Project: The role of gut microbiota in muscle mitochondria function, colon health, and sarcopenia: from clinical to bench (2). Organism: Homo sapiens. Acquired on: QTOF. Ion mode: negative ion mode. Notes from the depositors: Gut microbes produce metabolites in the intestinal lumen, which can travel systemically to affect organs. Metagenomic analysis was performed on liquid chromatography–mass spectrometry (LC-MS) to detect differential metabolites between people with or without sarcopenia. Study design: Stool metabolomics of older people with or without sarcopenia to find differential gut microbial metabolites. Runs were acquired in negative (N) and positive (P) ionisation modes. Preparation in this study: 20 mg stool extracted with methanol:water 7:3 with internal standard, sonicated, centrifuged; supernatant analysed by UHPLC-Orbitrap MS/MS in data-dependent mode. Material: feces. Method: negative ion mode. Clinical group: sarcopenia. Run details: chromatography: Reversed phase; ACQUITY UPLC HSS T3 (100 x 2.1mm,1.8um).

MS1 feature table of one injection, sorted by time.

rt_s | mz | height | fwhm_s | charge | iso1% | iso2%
324 | 401.005 | 4.4e2 | 2 | - | - | -
324 | 652.229 | 3.7e2 | 2 | - | - | -
324 | 363.941 | 2.6e2 | 2 | - | - | -
324 | 274.145 | 1.4e3 | 3 | 1 | 25 | -
324 | 399.008 | 4.8e2 | 3 | - | - | -
324 | 434.986 | 4.4e2 | 2 | - | - | -
324 | 436.982 | 4.1e2 | 3 | - | - | -
324 | 337.140 | 3.9e2 | 2 | - | - | -
324 | 243.160 | 3.8e2 | 16 | - | - | -
324 | 740.273 | 3.8e2 | 2 | - | - | -
324 | 305.150 | 3.4e2 | 4 | - | - | -
325 | 232.058 | 6.6e2 | 8 | - | - | -
325 | 158.847 | 5.0e2 | 12 | - | - | -
325 | 297.983 | 4.6e2 | 32 | - | - | -
325 | 272.129 | 3.5e2 | 2 | - | - | -
325 | 981.015 | 2.7e2 | 8 | - | - | -
325 | 543.261 | 2.4e2 | 2 | - | - | -
325 | 487.049 | 1.0e3 | 4 | - | - | -
325 | 287.129 | 8.5e2 | 3 | - | - | -
325 | 338.117 | 5.9e2 | 2 | - | - | -
325 | 369.097 | 3.9e2 | 2 | - | - | -
325 | 583.292 | 3.8e2 | 3 | - | - | -
325 | 194.956 | 3.6e2 | 14 | - | - | -
326 | 407.279 | 1.6e3 | 3 | - | - | -
326 | 484.097 | 6.5e2 | 2 | - | - | -
326 | 443.256 | 5.2e2 | 4 | - | - | -
326 | 427.180 | 3.7e2 | 3 | - | - | -
326 | 268.953 | 3.2e2 | 14 | - | - | -
326 | 445.226 | 5.8e2 | 3 | - | - | -
326 | 536.211 | 5.0e2 | 2 | - | - | -
327 | 164.836 | 1.4e3 | 67 | - | - | -
327 | 192.958 | 8.2e2 | 48 | - | - | -
327 | 179.841 | 4.5e2 | 6 | - | - | -
327 | 1037.948 | 4.1e2 | 2 | 2 | 84 | -
327 | 173.013 | 3.8e2 | 12 | - | - | -
327 | 1069.446 | 3.7e2 | 2 | - | - | -
327 | 1055.937 | 3.5e2 | 2 | 2 | 104 | -
327 | 173.084 | 3.3e2 | 4 | - | - | -
327 | 407.174 | 3.0e2 | 5 | - | - | -
327 | 166.865 | 4.0e2 | 12 | - | - | -
327 | 125.874 | 3.9e2 | 27 | - | - | -
327 | 246.076 | 3.1e2 | 6 | - | - | -
328 | 210.950 | 5.4e2 | 27 | - | - | -
328 | 258.819 | 3.8e2 | 31 | - | - | -
328 | 170.885 | 3.3e2 | 6 | - | - | -
328 | 177.845 | 3.3e2 | 5 | - | - | -
328 | 403.249 | 2.6e2 | 3 | - | - | -
329 | 296.114 | 1.1e3 | 3 | - | - | -
329 | 379.212 | 7.7e2 | 3 | - | - | -
329 | 225.113 | 6.2e2 | 4 | - | - | -
329 | 203.832 | 5.5e2 | 32 | - | - | -
329 | 215.129 | 2.4e2 | 3 | - | - | -
329 | 569.310 | 4.1e2 | 9 | - | - | -
329 | 281.248 | 3.5e2 | 13 | - | - | -
330 | 441.240 | 4.1e2 | 6 | - | - | -
330 | 497.105 | 6.8e2 | 3 | - | - | -
330 | 597.989 | 5.7e2 | 3 | - | - | -
330 | 637.286 | 3.6e2 | 4 | - | - | -
331 | 535.116 | 1.6e3 | 3 | 1 | 31 | 38
331 | 279.068 | 8.5e2 | 3 | - | - | -
331 | 495.107 | 7.4e2 | 3 | - | - | -
331 | 599.987 | 6.4e2 | 3 | - | - | -
331 | 305.185 | 4.7e2 | 3 | - | - | -
331 | 519.151 | 4.4e2 | 2 | - | - | -
331 | 607.311 | 1.2e3 | 3 | 1 | 35 | -
331 | 271.060 | 1.0e3 | 3 | - | - | -
331 | 272.129 | 9.4e2 | 4 | - | - | -
331 | 307.075 | 5.7e2 | 3 | - | - | -
331 | 100.991 | 5.5e2 | 3 | - | - | -
331 | 545.277 | 4.9e2 | 4 | - | - | -
331 | 222.832 | 4.7e2 | 5 | - | - | -
331 | 557.094 | 4.6e2 | 3 | - | - | -
331 | 670.307 | 4.0e2 | 3 | - | - | -
331 | 585.307 | 3.4e2 | 10 | - | - | -
331 | 387.200 | 3.3e2 | 3 | - | - | -
331 | 225.069 | 3.2e2 | 5 | - | - | -
332 | 174.997 | 1.4e3 | 3 | - | - | -
332 | 350.080 | 4.2e2 | 4 | - | - | -
332 | 179.841 | 3.2e2 | 6 | - | - | -
332 | 483.206 | 2.6e2 | 4 | - | - | -
332 | 482.227 | 5.3e2 | 3 | - | - | -
333 | 138.019 | 4.7e2 | 7 | - | - | -
333 | 289.155 | 4.6e2 | 5 | - | - | -
333 | 239.086 | 4.1e2 | 6 | - | - | -
333 | 363.941 | 2.8e2 | 13 | - | - | -
333 | 405.263 | 1.7e3 | 7 | 1 | 25 | -
333 | 119.947 | 2.7e2 | 9 | - | - | -
334 | 465.284 | 6.9e2 | 4 | - | - | -
334 | 233.085 | 4.9e2 | 3 | - | - | -
334 | 433.171 | 5.4e2 | 5 | - | - | -
334 | 199.098 | 4.1e2 | 3 | - | - | -
335 | 431.173 | 1.7e3 | 5 | - | - | -
335 | 327.217 | 7.8e2 | 6 | - | - | -
335 | 389.172 | 7.2e2 | 2 | - | - | -
335 | 121.029 | 5.1e2 | 7 | - | - | -
335 | 222.835 | 3.2e2 | 2 | - | - | -
335 | 587.208 | 1.2e3 | 3 | 1 | 28 | -
335 | 571.183 | 1.2e3 | 3 | - | - | -
335 | 558.194 | 9.0e2 | 3 | - | - | -
335 | 458.192 | 8.2e2 | 5 | - | - | -
335 | 634.057 | 7.2e2 | 2 | - | - | -
335 | 636.056 | 6.9e2 | 3 | - | - | -
335 | 243.030 | 4.4e2 | 4 | - | - | -
335 | 456.073 | 4.3e2 | 3 | - | - | -
335 | 531.176 | 3.4e2 | 2 | - | - | -
335 | 593.166 | 3.3e2 | 2 | - | - | -
336 | 385.168 | 1.2e3 | 4 | - | - | -
337 | 317.148 | 6.1e2 | 23 | - | - | -
337 | 443.210 | 4.0e2 | 4 | - | - | -
338 | 166.865 | 3.7e2 | 12 | - | - | -
338 | 173.013 | 3.5e2 | 14 | - | - | -
338 | 172.994 | 8.5e2 | 4 | - | - | -
338 | 556.178 | 5.2e2 | 2 | - | - | -
338 | 473.111 | 5.0e2 | 3 | - | - | -
338 | 495.331 | 4.0e2 | 2 | - | - | -
339 | 201.802 | 9.6e2 | 63 | - | - | -
339 | 569.169 | 8.2e2 | 2 | - | - | -
339 | 407.139 | 7.3e2 | 3 | - | - | -
339 | 634.040 | 7.1e2 | 2 | - | - | -
339 | 345.227 | 6.9e2 | 3 | - | - | -
339 | 632.042 | 6.7e2 | 3 | - | - | -
339 | 585.193 | 5.9e2 | 2 | - | - | -
339 | 201.025 | 5.1e2 | 44 | - | - | -
339 | 243.160 | 3.4e2 | 16 | - | - | -
339 | 409.137 | 2.5e2 | 2 | - | - | -
339 | 268.953 | 2.5e2 | 2 | - | - | -
339 | 256.822 | 4.5e2 | 31 | - | - | -
339 | 303.128 | 4.2e2 | 4 | - | - | -
339 | 439.244 | 4.0e2 | 5 | - | - | -
339 | 158.847 | 3.1e2 | 9 | - | - | -
340 | 466.264 | 8.1e2 | 6 | - | - | -
340 | 528.342 | 6.9e2 | 3 | - | - | -
340 | 495.194 | 3.1e2 | 2 | - | - | -
340 | 493.198 | 1.1e3 | 3 | - | - | -
340 | 517.243 | 9.8e2 | 3 | - | - | -
340 | 441.241 | 3.3e2 | 3 | - | - | -
340 | 407.172 | 2.8e2 | 4 | - | - | -
341 | 391.142 | 5.6e2 | 5 | - | - | -
341 | 257.174 | 4.0e2 | 13 | - | - | -
341 | 497.347 | 2.7e2 | 2 | - | - | -
342 | 195.933 | 7.4e2 | 48 | - | - | -
342 | 423.274 | 5.6e2 | 4 | - | - | -
342 | 222.832 | 5.0e2 | 9 | - | - | -
342 | 371.185 | 3.5e2 | 3 | - | - | -
342 | 160.810 | 3.1e2 | 4 | - | - | -
342 | 391.248 | 6.4e2 | 3 | - | - | -
342 | 211.946 | 5.0e2 | 17 | - | - | -
342 | 253.827 | 3.3e2 | 12 | - | - | -
342 | 981.015 | 2.9e2 | 16 | - | - | -
343 | 440.275 | 9.3e2 | 3 | - | - | -
343 | 239.086 | 4.1e2 | 3 | - | - | -
343 | 481.212 | 3.2e2 | 2 | - | - | -
343 | 409.189 | 1.2e3 | 9 | - | - | -
343 | 121.029 | 7.4e2 | 4 | - | - | -
344 | 235.097 | 1.6e3 | 4 | - | - | -
344 | 431.209 | 7.6e2 | 4 | - | - | -
344 | 797.420 | 5.9e2 | 5 | - | - | -
344 | 359.269 | 3.5e2 | 2 | - | - | -
344 | 415.253 | 2.6e2 | 3 | - | - | -
344 | 127.113 | 9.8e2 | 34 | - | - | -
344 | 413.256 | 8.7e2 | 5 | - | - | -
344 | 241.086 | 5.4e2 | 3 | - | - | -
344 | 587.323 | 4.1e2 | 3 | - | - | -
344 | 795.404 | 3.8e2 | 3 | - | - | -
344 | 195.768 | 3.8e2 | 3 | - | - | -
344 | 385.168 | 3.6e2 | 3 | - | - | -
345 | 364.940 | 7.1e2 | 4 | - | - | -
345 | 218.079 | 6.6e2 | 3 | - | - | -
345 | 116.050 | 5.2e2 | 2 | - | - | -
345 | 160.110 | 4.3e2 | 2 | - | - | -
345 | 568.120 | 4.1e2 | 2 | - | - | -
345 | 527.229 | 3.8e2 | 2 | - | - | -
345 | 412.135 | 3.1e2 | 2 | - | - | -
345 | 345.137 | 8.3e2 | 3 | - | - | -
345 | 366.937 | 6.5e2 | 2 | - | - | -
345 | 465.237 | 5.6e2 | 3 | - | - | -
345 | 445.189 | 4.9e2 | 7 | - | - | -
345 | 570.115 | 4.9e2 | 2 | - | - | -
345 | 220.094 | 4.5e2 | 2 | - | - | -
345 | 492.257 | 4.2e2 | 2 | - | - | -
345 | 799.435 | 4.1e2 | 3 | - | - | -
345 | 532.144 | 3.9e2 | 2 | - | - | -
345 | 203.093 | 2.8e2 | 2 | - | - | -
346 | 183.139 | 5.3e2 | 5 | - | - | -
346 | 531.296 | 5.1e2 | 12 | - | - | -
346 | 585.307 | 4.2e2 | 4 | - | - | -
346 | 438.151 | 3.1e2 | 2 | - | - | -
346 | 393.194 | 1.1e3 | 14 | - | - | -
346 | 451.127 | 8.7e2 | 3 | - | - | -
346 | 351.993 | 5.3e2 | 2 | - | - | -
346 | 249.111 | 4.8e2 | 2 | - | - | -
346 | 283.118 | 4.4e2 | 2 | - | - | -
347 | 129.092 | 1.2e3 | 26 | - | - | -
347 | 353.989 | 4.9e2 | 3 | - | - | -
347 | 483.205 | 3.0e2 | 4 | - | - | -
347 | 453.126 | 2.9e2 | 2 | - | - | -
347 | 179.841 | 3.1e2 | 9 | - | - | -
348 | 427.179 | 1.2e3 | 3 | 1 | 28 | -
348 | 405.263 | 9.0e2 | 4 | - | - | -
348 | 239.085 | 4.4e2 | 11 | - | - | -
